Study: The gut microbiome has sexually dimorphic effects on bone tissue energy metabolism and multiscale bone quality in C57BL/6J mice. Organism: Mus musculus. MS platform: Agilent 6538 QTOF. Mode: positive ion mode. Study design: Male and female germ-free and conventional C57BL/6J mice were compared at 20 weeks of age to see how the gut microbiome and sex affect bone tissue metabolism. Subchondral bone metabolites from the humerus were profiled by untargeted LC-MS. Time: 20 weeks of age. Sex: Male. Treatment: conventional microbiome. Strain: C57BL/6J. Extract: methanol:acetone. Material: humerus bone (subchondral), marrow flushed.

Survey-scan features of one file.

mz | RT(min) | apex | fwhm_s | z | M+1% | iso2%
328.230 | 2.18 | 3.1e4 | 15 | - | - | -
903.555 | 2.20 | 4.5e4 | 12 | 1 | 50 | -
451.205 | 2.20 | 4.4e4 | 20 | 1 | 21 | -
473.193 | 2.20 | 3.6e4 | 15 | 1 | 24 | -
463.274 | 2.20 | 2.4e4 | 8 | - | - | -
104.990 | 2.20 | 1.6e4 | 18 | - | - | -
597.302 | 2.20 | 1.6e4 | 15 | - | - | -
437.190 | 2.23 | 3.0e4 | 10 | - | - | -
203.046 | 2.23 | 2.4e4 | 19 | - | - | -
889.538 | 2.25 | 7.1e5 | 12 | 1 | 46 | 14
214.136 | 2.25 | 5.4e5 | 26 | 1 | 11 | -
456.264 | 2.25 | 3.6e5 | 14 | 2 | 49 | -
437.183 | 2.25 | 2.9e4 | 27 | 1 | 30 | -
284.179 | 2.25 | 1.5e4 | 26 | - | - | -
453.786 | 2.25 | 1.2e4 | 19 | - | - | -
889.793 | 2.25 | 8.8e3 | 8 | - | - | -
305.154 | 2.27 | 1.5e6 | 16 | 1 | 13 | 2
529.294 | 2.29 | 1.7e4 | 20 | 2 | 57 | -
841.536 | 2.29 | 1.1e4 | 8 | - | - | -
517.218 | 2.32 | 3.4e4 | 15 | - | - | -
507.300 | 2.32 | 2.5e4 | 10 | - | - | -
345.145 | 2.32 | 1.7e4 | 15 | - | - | -
137.106 | 2.34 | 2.3e4 | 25 | - | - | -
977.593 | 2.36 | 8.3e4 | 26 | 1 | 54 | 19
485.282 | 2.39 | 3.9e4 | 15 | 2 | 55 | -
495.231 | 2.39 | 3.8e4 | 18 | 1 | 23 | -
372.252 | 2.39 | 3.4e4 | 14 | - | - | -
641.323 | 2.39 | 1.1e4 | 11 | - | - | -
511.830 | 2.39 | 9.1e3 | 8 | - | - | -
947.577 | 2.41 | 2.2e4 | 31 | 1 | 54 | -
478.275 | 2.43 | 4.5e5 | 14 | 2 | 53 | -
933.562 | 2.43 | 3.0e5 | 26 | 1 | 50 | 16
475.799 | 2.43 | 2.4e4 | 14 | - | - | -
260.925 | 2.43 | 1.2e4 | 16 | - | - | -
175.952 | 2.43 | 1.0e4 | 22 | - | - | -
481.879 | 2.43 | 9.7e3 | 8 | - | - | -
549.861 | 2.43 | 9.6e3 | 11 | - | - | -
617.850 | 2.43 | 8.9e3 | 15 | - | - | -
489.813 | 2.43 | 8.9e3 | 12 | - | - | -
107.965 | 2.45 | 8.2e4 | 25 | - | - | -
102.088 | 2.45 | 7.5e4 | 34 | - | - | -
120.097 | 2.45 | 7.0e4 | 35 | - | - | -
243.936 | 2.45 | 5.5e4 | 26 | - | - | -
486.264 | 2.45 | 9.7e3 | 8 | - | - | -
349.176 | 2.48 | 1.4e6 | 15 | - | - | -
350.184 | 2.48 | 2.0e5 | 15 | - | - | -
351.180 | 2.48 | 3.5e4 | 15 | - | - | -
551.305 | 2.48 | 2.0e4 | 26 | 2 | 48 | -
454.276 | 2.50 | 1.7e4 | 15 | - | - | -
327.197 | 2.50 | 1.6e4 | 15 | - | - | -
464.885 | 2.50 | 1.1e4 | 23 | - | - | -
365.153 | 2.52 | 2.6e4 | 11 | - | - | -
561.239 | 2.52 | 1.2e4 | 15 | - | - | -
123.088 | 2.54 | 6.0e5 | 61 | - | - | -
532.869 | 2.54 | 9.5e3 | 11 | - | - | -
529.310 | 2.57 | 2.6e4 | 26 | 2 | 45 | -
515.882 | 2.57 | 8.7e3 | 8 | - | - | -
226.948 | 2.59 | 8.3e4 | 23 | - | - | -
507.300 | 2.59 | 4.9e4 | 10 | 2 | 49 | -
158.959 | 2.59 | 2.6e4 | 37 | - | - | -
539.262 | 2.59 | 2.5e4 | 20 | 1 | 29 | -
416.278 | 2.59 | 1.9e4 | 11 | - | - | -
340.349 | 2.59 | 1.7e4 | 23 | - | - | -
447.894 | 2.59 | 1.2e4 | 20 | - | - | -
430.908 | 2.59 | 1.1e4 | 8 | - | - | -
212.997 | 2.59 | 9.2e3 | 16 | - | - | -
522.300 | 2.61 | 2.0e5 | 25 | 2 | 53 | -
234.976 | 2.61 | 1.9e4 | 14 | - | - | -
296.205 | 2.61 | 1.0e4 | 30 | - | - | -
500.290 | 2.64 | 4.3e5 | 12 | 2 | 56 | -
497.812 | 2.64 | 5.1e4 | 10 | 2 | 72 | -
324.241 | 2.64 | 3.8e4 | 22 | 1 | 30 | -
116.106 | 2.64 | 1.8e4 | 16 | - | - | -
993.567 | 2.64 | 1.8e4 | 8 | 1 | 56 | -
212.140 | 2.64 | 1.2e4 | 78 | - | - | -
476.292 | 2.66 | 2.3e4 | 20 | 2 | 51 | -
258.275 | 2.66 | 1.8e4 | 42 | - | - | -
573.315 | 2.66 | 1.4e4 | 29 | 2 | 59 | -
284.290 | 2.66 | 1.2e4 | 38 | - | - | -
312.322 | 2.66 | 1.1e4 | 14 | - | - | -
393.206 | 2.68 | 1.3e6 | 14 | 1 | 18 | 3
104.104 | 2.68 | 6.3e5 | 22 | 1 | 6 | -
202.987 | 2.68 | 6.9e4 | 25 | - | - | -
230.245 | 2.68 | 5.2e4 | 46 | 1 | 17 | -
508.272 | 2.68 | 5.0e4 | 10 | 2 | 78 | -
316.980 | 2.68 | 2.3e4 | 10 | - | - | -
411.178 | 2.68 | 1.6e4 | 14 | - | - | -
371.219 | 2.68 | 1.6e4 | 15 | - | - | -
214.248 | 2.68 | 1.5e4 | 54 | - | - | -
338.958 | 2.68 | 9.4e3 | 7 | - | - | -
409.178 | 2.70 | 1.6e5 | 14 | - | - | -
181.007 | 2.70 | 1.5e5 | 22 | 1 | 7 | -
388.249 | 2.70 | 3.0e4 | 15 | - | - | -
449.021 | 2.73 | 3.2e4 | 38 | - | - | -
529.814 | 2.73 | 1.3e4 | 22 | - | - | -
313.048 | 2.75 | 1.6e5 | 22 | 1 | 12 | -
371.159 | 2.79 | 2.0e4 | 8 | - | - | -
398.020 | 2.79 | 1.4e4 | 10 | - | - | -
110.031 | 2.82 | 3.4e4 | 19 | - | - | -
119.032 | 2.82 | 2.8e4 | 19 | - | - | -
357.143 | 2.82 | 2.0e4 | 10 | - | - | -
583.285 | 2.82 | 1.9e4 | 23 | - | - | -
196.977 | 2.82 | 1.9e4 | 15 | - | - | -
140.103 | 2.82 | 1.2e4 | 12 | - | - | -
137.041 | 2.84 | 6.5e5 | 18 | 1 | 7 | -
291.062 | 2.84 | 2.4e5 | 18 | 1 | 13 | -
159.025 | 2.84 | 1.2e5 | 18 | 1 | 7 | -
559.140 | 2.84 | 3.8e4 | 10 | 1 | 28 | -
329.018 | 2.84 | 2.9e4 | 16 | - | - | -
603.105 | 2.84 | 2.2e4 | 12 | - | - | -
307.041 | 2.84 | 2.2e4 | 10 | - | - | -
581.128 | 2.84 | 1.6e4 | 12 | - | - | -
1037.586 | 2.84 | 1.4e4 | 8 | - | - | -
537.293 | 2.84 | 1.1e4 | 12 | - | - | -
453.201 | 2.86 | 4.2e5 | 12 | 1 | 20 | 10
530.287 | 2.86 | 1.0e5 | 10 | 2 | 58 | -
432.274 | 2.86 | 7.0e4 | 14 | 1 | 23 | -
519.823 | 2.86 | 4.6e4 | 11 | 2 | 60 | -
1021.617 | 2.86 | 1.9e4 | 26 | 1 | 53 | -
538.277 | 2.86 | 1.8e4 | 8 | - | - | -
415.250 | 2.86 | 1.6e4 | 12 | - | - | -
486.264 | 2.86 | 1.3e4 | 8 | - | - | -
427.105 | 2.86 | 1.2e4 | 8 | - | - | -
539.052 | 2.86 | 1.0e4 | 18 | - | - | -
949.537 | 2.86 | 9.9e3 | 5 | - | - | -
449.080 | 2.86 | 9.8e3 | 14 | - | - | -
124.132 | 2.89 | 3.4e4 | 90 | - | - | -
595.332 | 2.89 | 1.1e4 | 25 | - | - | -
166.128 | 2.89 | 9.2e3 | 60 | - | - | -
437.227 | 2.91 | 1.2e6 | 14 | 1 | 19 | 4
138.097 | 2.91 | 9.3e4 | 79 | 1 | 10 | -
124.148 | 2.91 | 1.7e4 | 67 | - | - | -
152.115 | 2.91 | 1.4e4 | 91 | - | - | -
125.087 | 2.93 | 6.2e4 | 91 | - | - | -
319.132 | 2.93 | 3.4e4 | 15 | - | - | -
460.307 | 2.93 | 1.3e4 | 12 | - | - | -
218.962 | 2.93 | 9.7e3 | 20 | - | - | -
344.164 | 2.95 | 9.7e3 | 12 | - | - | -
205.063 | 2.98 | 3.9e5 | 34 | 1 | 7 | -
477.226 | 2.98 | 1.7e4 | 12 | - | - | -
244.072 | 3.04 | 3.6e4 | 16 | - | - | -
508.280 | 3.04 | 2.4e4 | 15 | - | - | -
559.312 | 3.04 | 8.8e3 | 19 | - | - | -
544.313 | 3.07 | 1.1e5 | 22 | 2 | 54 | -
363.155 | 3.07 | 8.3e4 | 19 | 1 | 15 | -
476.299 | 3.07 | 3.6e4 | 14 | - | - | -
541.833 | 3.07 | 1.7e4 | 10 | - | - | -
551.322 | 3.07 | 1.7e4 | 26 | 2 | 57 | -
627.308 | 3.07 | 1.6e4 | 25 | - | - | -
379.188 | 3.07 | 1.2e4 | 15 | - | - | -
560.292 | 3.07 | 1.1e4 | 20 | - | - | -
227.048 | 3.09 | 1.2e5 | 35 | 1 | 8 | -
552.302 | 3.09 | 6.8e4 | 22 | 2 | 50 | -
379.127 | 3.09 | 1.2e4 | 18 | - | - | -
481.253 | 3.13 | 9.8e5 | 12 | 1 | 21 | 4
520.315 | 3.13 | 2.2e4 | 15 | 2 | 46 | -
504.328 | 3.13 | 1.2e4 | 11 | - | - | -
497.230 | 3.16 | 3.4e5 | 12 | 1 | 22 | 10
549.241 | 3.16 | 1.8e4 | 12 | - | - | -
528.302 | 3.16 | 1.1e4 | 18 | - | - | -
521.252 | 3.25 | 2.2e4 | 12 | 1 | 28 | -
573.332 | 3.25 | 1.1e4 | 23 | 2 | 72 | -
226.152 | 3.27 | 1.0e4 | 67 | - | - | -
105.951 | 3.29 | 9.0e4 | 27 | - | - | -
574.315 | 3.29 | 4.3e4 | 20 | 2 | 62 | -
566.830 | 3.29 | 3.7e4 | 29 | 2 | 40 | -
423.154 | 3.29 | 2.1e4 | 15 | - | - | -
582.302 | 3.29 | 1.3e4 | 19 | 2 | 56 | -
156.100 | 3.29 | 9.9e3 | 11 | - | - | -
103.952 | 3.32 | 1.9e5 | 27 | - | - | -
407.182 | 3.32 | 9.5e4 | 18 | 1 | 20 | -
295.033 | 3.32 | 2.2e4 | 33 | - | - | -
363.016 | 3.32 | 2.2e4 | 29 | - | - | -
520.323 | 3.32 | 2.0e4 | 12 | - | - | -
130.155 | 3.32 | 1.7e4 | 42 | - | - | -
158.959 | 3.32 | 1.6e4 | 27 | - | - | -
423.211 | 3.32 | 1.4e4 | 15 | - | - | -
243.019 | 3.34 | 9.4e3 | 26 | - | - | -
671.337 | 3.34 | 8.9e3 | 27 | - | - | -
541.251 | 3.36 | 2.7e5 | 14 | 1 | 24 | 12
593.263 | 3.36 | 2.5e4 | 11 | 1 | 27 | -
542.327 | 3.36 | 2.1e4 | 16 | 2 | 45 | -
596.325 | 3.36 | 1.9e4 | 11 | 2 | 58 | -
550.318 | 3.36 | 1.1e4 | 18 | 2 | 58 | -
525.277 | 3.38 | 7.1e5 | 12 | 1 | 24 | 5
588.841 | 3.38 | 1.7e4 | 14 | - | - | -
242.922 | 3.38 | 1.4e4 | 22 | - | - | -
430.908 | 3.38 | 9.6e3 | 18 | - | - | -
226.948 | 3.41 | 5.8e4 | 26 | - | - | -
548.353 | 3.41 | 1.0e4 | 10 | - | - | -
152.055 | 3.43 | 1.4e4 | 10 | - | - | -
564.341 | 3.43 | 1.3e4 | 7 | 2 | 65 | -
306.072 | 3.43 | 1.1e4 | 8 | - | - | -
328.059 | 3.43 | 9.7e3 | 5 | - | - | -
566.325 | 3.45 | 6.7e4 | 29 | - | - | -
451.205 | 3.45 | 4.7e4 | 11 | 1 | 24 | -
150.123 | 3.45 | 3.1e4 | 16 | 1 | 15 | -
588.343 | 3.45 | 2.6e4 | 15 | - | - | -
565.275 | 3.45 | 2.6e4 | 8 | 1 | 22 | -
148.110 | 3.45 | 1.5e4 | 27 | - | - | -
